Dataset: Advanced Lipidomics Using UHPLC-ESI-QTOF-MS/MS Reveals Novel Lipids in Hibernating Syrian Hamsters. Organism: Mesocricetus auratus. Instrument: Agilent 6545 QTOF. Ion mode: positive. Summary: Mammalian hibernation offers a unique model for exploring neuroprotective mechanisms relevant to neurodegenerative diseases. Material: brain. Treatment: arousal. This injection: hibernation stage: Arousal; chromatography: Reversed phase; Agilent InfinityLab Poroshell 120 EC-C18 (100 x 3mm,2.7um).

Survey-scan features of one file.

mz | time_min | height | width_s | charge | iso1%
778.538 | 6.13 | 5.9e2 | 6 | - | -
1210.811 | 6.13 | 5.0e2 | 5 | - | -
701.559 | 6.15 | 3.2e3 | 7 | 1 | 46
1251.838 | 6.15 | 8.5e2 | 5 | 1 | 64
325.228 | 6.15 | 8.4e2 | 58 | - | -
437.353 | 6.15 | 6.7e2 | 15 | - | -
126.127 | 6.15 | 5.0e2 | 13 | - | -
902.574 | 6.17 | 3.1e3 | 6 | 1 | 57
516.426 | 6.17 | 2.1e3 | 32 | - | -
649.519 | 6.17 | 9.4e2 | 8 | 1 | 51
838.558 | 6.17 | 8.9e2 | 7 | 1 | 60
1117.458 | 6.17 | 8.5e2 | 8 | 1 | 77
901.554 | 6.17 | 5.9e2 | 4 | - | -
616.464 | 6.17 | 5.6e2 | 108 | - | -
605.455 | 6.18 | 3.9e3 | 22 | 1 | 41
395.305 | 6.18 | 1.7e3 | 9 | 1 | 25
704.522 | 6.18 | 1.5e3 | 14 | 1 | 54
429.290 | 6.18 | 1.2e3 | 9 | 1 | 42
553.389 | 6.18 | 1.0e3 | 28 | - | -
1011.515 | 6.18 | 9.5e2 | 8 | 1 | 72
936.621 | 6.18 | 8.6e2 | 5 | 1 | 63
900.550 | 6.18 | 7.9e2 | 6 | 3 | 208
178.132 | 6.18 | 7.8e2 | 7 | - | -
821.532 | 6.18 | 7.1e2 | 6 | - | -
951.493 | 6.18 | 6.0e2 | 9 | - | -
971.500 | 6.18 | 6.0e2 | 6 | 1 | 64
466.369 | 6.18 | 5.3e2 | 38 | - | -
415.274 | 6.18 | 5.1e2 | 13 | - | -
1568.864 | 6.20 | 3.8e3 | 7 | 1 | 96
557.449 | 6.20 | 1.8e3 | 35 | 1 | 41
443.306 | 6.20 | 1.1e3 | 30 | 1 | 39
409.320 | 6.20 | 1.1e3 | 21 | - | -
423.336 | 6.20 | 1.0e3 | 17 | - | -
493.434 | 6.20 | 8.8e2 | 6 | - | -
1181.751 | 6.20 | 8.6e2 | 8 | 1 | 69
806.918 | 6.20 | 8.0e2 | 7 | 2 | 83
101.060 | 6.20 | 5.7e2 | 29 | - | -
226.988 | 6.20 | 5.5e2 | 26 | - | -
1546.881 | 6.22 | 4.0e3 | 7 | 1 | 85
575.502 | 6.22 | 1.6e3 | 11 | 1 | 40
901.394 | 6.22 | 1.2e3 | 6 | 2 | 73
889.900 | 6.22 | 1.1e3 | 6 | 2 | 102
1590.845 | 6.22 | 1.0e3 | 8 | 1 | 107
366.139 | 6.22 | 6.6e2 | 6 | - | -
109.101 | 6.22 | 5.4e2 | 39 | - | -
641.545 | 6.22 | 5.2e2 | 49 | - | -
884.543 | 6.23 | 3.5e3 | 14 | - | -
831.274 | 6.23 | 2.4e3 | 6 | 1 | 70
790.247 | 6.23 | 2.2e3 | 6 | - | -
791.248 | 6.23 | 1.8e3 | 6 | 1 | 75
906.525 | 6.23 | 1.0e3 | 16 | - | -
554.392 | 6.23 | 6.0e2 | 21 | - | -
928.507 | 6.23 | 5.1e2 | 11 | - | -
599.503 | 6.25 | 3.8e3 | 6 | 1 | 49
531.407 | 6.25 | 3.5e3 | 28 | 1 | 39
793.499 | 6.25 | 1.5e3 | 6 | 1 | 52
788.543 | 6.25 | 1.4e3 | 6 | 1 | 50
771.516 | 6.25 | 1.3e3 | 6 | 1 | 43
815.480 | 6.25 | 1.0e3 | 6 | 1 | 50
852.476 | 6.25 | 7.1e2 | 19 | 1 | 68
830.494 | 6.27 | 1.4e3 | 16 | 1 | 56
131.162 | 6.27 | 7.7e2 | 39 | - | -
874.458 | 6.27 | 5.9e2 | 18 | - | -
950.490 | 6.27 | 5.3e2 | 6 | - | -
564.429 | 6.28 | 1.7e3 | 29 | - | -
569.384 | 6.30 | 8.9e2 | 23 | - | -
858.505 | 6.32 | 3.5e3 | 7 | 1 | 55
880.486 | 6.32 | 1.9e3 | 7 | 1 | 49
246.928 | 6.32 | 5.5e2 | 56 | - | -
879.494 | 6.33 | 7.1e2 | 15 | - | -
982.475 | 6.33 | 5.4e2 | 12 | - | -
754.538 | 6.35 | 1.0e3 | 7 | 1 | 48
565.432 | 6.35 | 8.1e2 | 26 | - | -
900.473 | 6.35 | 6.8e2 | 23 | 1 | 68
856.509 | 6.37 | 2.2e3 | 13 | 1 | 47
819.514 | 6.37 | 1.1e3 | 9 | 1 | 60
129.109 | 6.37 | 7.6e2 | 39 | - | -
987.489 | 6.37 | 6.3e2 | 6 | 2 | 77
998.476 | 6.37 | 5.6e2 | 8 | - | -
726.588 | 6.38 | 4.3e3 | 7 | 1 | 47
766.581 | 6.38 | 3.6e3 | 6 | 1 | 47
868.518 | 6.38 | 2.4e3 | 6 | 1 | 46
878.491 | 6.38 | 1.2e3 | 18 | - | -
814.558 | 6.38 | 1.2e3 | 8 | 1 | 50
876.550 | 6.38 | 1.2e3 | 7 | 1 | 53
797.532 | 6.38 | 1.1e3 | 6 | 1 | 73
912.622 | 6.40 | 1.1e3 | 7 | - | -
841.498 | 6.40 | 7.4e2 | 7 | 1 | 43
950.518 | 6.40 | 7.2e2 | 7 | - | -
414.372 | 6.40 | 6.3e2 | 41 | - | -
455.348 | 6.40 | 5.3e2 | 47 | - | -
699.551 | 6.42 | 9.2e2 | 32 | 1 | 57
977.975 | 6.42 | 8.4e2 | 15 | 2 | 67
967.485 | 6.42 | 7.4e2 | 15 | - | -
933.509 | 6.42 | 7.0e2 | 13 | 2 | 104
784.511 | 6.43 | 3.2e3 | 15 | - | -
944.499 | 6.43 | 7.5e2 | 11 | 2 | 77
400.344 | 6.43 | 6.6e2 | 16 | - | -
828.476 | 6.43 | 5.6e2 | 14 | 1 | 54
204.124 | 6.43 | 5.0e2 | 11 | - | -
721.585 | 6.45 | 3.4e3 | 7 | 1 | 40
494.566 | 6.45 | 3.1e3 | 19 | 1 | 43
566.428 | 6.45 | 6.3e2 | 50 | - | -
762.507 | 6.47 | 3.9e3 | 7 | 1 | 51
760.200 | 6.47 | 6.5e2 | 6 | 1 | 65
743.566 | 6.47 | 6.3e2 | 7 | - | -
785.514 | 6.48 | 1.5e3 | 15 | - | -
806.491 | 6.48 | 9.8e2 | 14 | 1 | 51
730.538 | 6.52 | 3.3e3 | 17 | 1 | 46
601.518 | 6.52 | 1.7e3 | 9 | 1 | 48
214.982 | 6.52 | 5.8e2 | 66 | - | -
795.515 | 6.52 | 5.0e2 | 7 | - | -
966.484 | 6.53 | 1.3e3 | 14 | 2 | 90
977.473 | 6.53 | 9.4e2 | 13 | - | -
689.558 | 6.53 | 5.9e2 | 8 | - | -
752.520 | 6.53 | 5.4e2 | 9 | - | -
657.234 | 6.55 | 2.5e3 | 7 | 1 | 30
1209.782 | 6.55 | 8.5e2 | 7 | 1 | 68
1231.763 | 6.55 | 7.2e2 | 7 | 1 | 91
688.490 | 6.55 | 7.0e2 | 6 | - | -
988.466 | 6.55 | 5.3e2 | 12 | 2 | 106
154.141 | 6.55 | 5.1e2 | 44 | - | -
416.373 | 6.55 | 5.1e2 | 52 | - | -
252.123 | 6.55 | 5.0e2 | 48 | - | -
955.491 | 6.57 | 1.3e3 | 15 | 2 | 94
314.932 | 6.57 | 5.2e2 | 29 | - | -
178.124 | 6.58 | 1.0e3 | 36 | - | -
157.140 | 6.58 | 7.3e2 | 53 | - | -
603.510 | 6.58 | 5.5e2 | 42 | - | -
810.526 | 6.60 | 3.3e3 | 20 | 1 | 59
698.499 | 6.60 | 1.1e3 | 7 | 1 | 52
613.518 | 6.60 | 9.8e2 | 8 | 1 | 57
895.531 | 6.60 | 6.2e2 | 6 | - | -
739.520 | 6.61 | 4.5e3 | 11 | 1 | 46
832.507 | 6.61 | 1.3e3 | 22 | - | -
659.516 | 6.61 | 7.6e2 | 45 | - | -
888.622 | 6.61 | 6.3e2 | 6 | 1 | 66
854.492 | 6.61 | 6.0e2 | 19 | - | -
856.584 | 6.61 | 5.6e2 | 5 | - | -
852.525 | 6.63 | 4.1e3 | 7 | 1 | 47
710.593 | 6.63 | 3.6e3 | 7 | 1 | 43
808.560 | 6.63 | 3.6e3 | 7 | 1 | 51
934.527 | 6.63 | 1.4e3 | 7 | 1 | 48
685.530 | 6.63 | 8.0e2 | 7 | 1 | 63
1040.472 | 6.63 | 6.7e2 | 5 | - | -
790.554 | 6.63 | 6.6e2 | 14 | 1 | 61
210.113 | 6.65 | 5.6e2 | 28 | - | -
385.271 | 6.65 | 5.5e2 | 9 | - | -
371.229 | 6.65 | 5.0e2 | 52 | - | -
804.553 | 6.66 | 2.3e3 | 9 | 1 | 56
385.346 | 6.68 | 1.5e3 | 8 | - | -
782.476 | 6.70 | 7.7e2 | 8 | - | -
758.560 | 6.70 | 7.3e2 | 10 | - | -
180.126 | 6.70 | 5.8e2 | 7 | - | -
760.495 | 6.71 | 1.6e3 | 6 | 1 | 44
838.538 | 6.75 | 2.0e3 | 7 | 1 | 48
728.522 | 6.75 | 8.9e2 | 8 | 1 | 45
792.555 | 6.75 | 7.0e2 | 12 | 1 | 68
202.180 | 6.75 | 5.9e2 | 50 | - | -
338.254 | 6.75 | 5.6e2 | 139 | - | -
240.153 | 6.76 | 5.4e2 | 34 | - | -
251.185 | 6.78 | 6.4e2 | 45 | - | -
611.538 | 6.80 | 6.0e2 | 9 | - | -
855.497 | 6.80 | 5.9e2 | 15 | - | -
270.971 | 6.80 | 5.0e2 | 38 | - | -
551.503 | 6.81 | 1.8e3 | 7 | - | -
552.506 | 6.81 | 1.1e3 | 6 | - | -
833.511 | 6.81 | 1.0e3 | 8 | - | -
465.389 | 6.81 | 7.6e2 | 9 | - | -
718.538 | 6.83 | 1.0e3 | 13 | 1 | 45
746.613 | 6.83 | 6.1e2 | 9 | - | -
762.507 | 6.85 | 1.4e3 | 7 | 1 | 53
171.155 | 6.85 | 9.0e2 | 184 | - | -
828.552 | 6.85 | 6.6e2 | 9 | 1 | 58
238.143 | 6.85 | 5.2e2 | 17 | - | -
152.144 | 6.86 | 7.3e2 | 80 | - | -
198.993 | 6.88 | 1.2e3 | 223 | - | -
714.507 | 6.88 | 8.5e2 | 7 | 1 | 61
754.537 | 6.88 | 5.8e2 | 4 | - | -
354.949 | 6.90 | 5.1e2 | 12 | - | -
165.138 | 6.90 | 4.9e2 | 28 | - | -
818.569 | 6.93 | 7.0e2 | 9 | 1 | 56
498.401 | 6.93 | 5.1e2 | 91 | - | -
859.530 | 6.95 | 2.0e3 | 10 | 1 | 65
880.585 | 6.95 | 9.1e2 | 8 | 1 | 66
126.127 | 6.95 | 5.2e2 | 32 | - | -
252.158 | 6.96 | 5.7e2 | 29 | - | -
881.512 | 6.98 | 1.3e3 | 9 | 1 | 56
112.112 | 6.98 | 9.5e2 | 124 | - | -
178.130 | 6.98 | 9.1e2 | 12 | - | -
264.964 | 6.98 | 5.9e2 | 34 | - | -
651.534 | 7.00 | 3.0e3 | 7 | 1 | 52
856.584 | 7.00 | 1.4e3 | 10 | - | -
933.546 | 7.00 | 1.4e3 | 8 | 1 | 55
955.528 | 7.00 | 8.4e2 | 7 | 1 | 62
911.563 | 7.01 | 1.3e3 | 8 | 1 | 62
786.523 | 7.01 | 1.1e3 | 50 | 1 | 63
768.553 | 7.01 | 1.0e3 | 9 | 1 | 59
928.589 | 7.01 | 8.0e2 | 8 | 1 | 54
226.989 | 7.01 | 6.7e2 | 7 | - | -
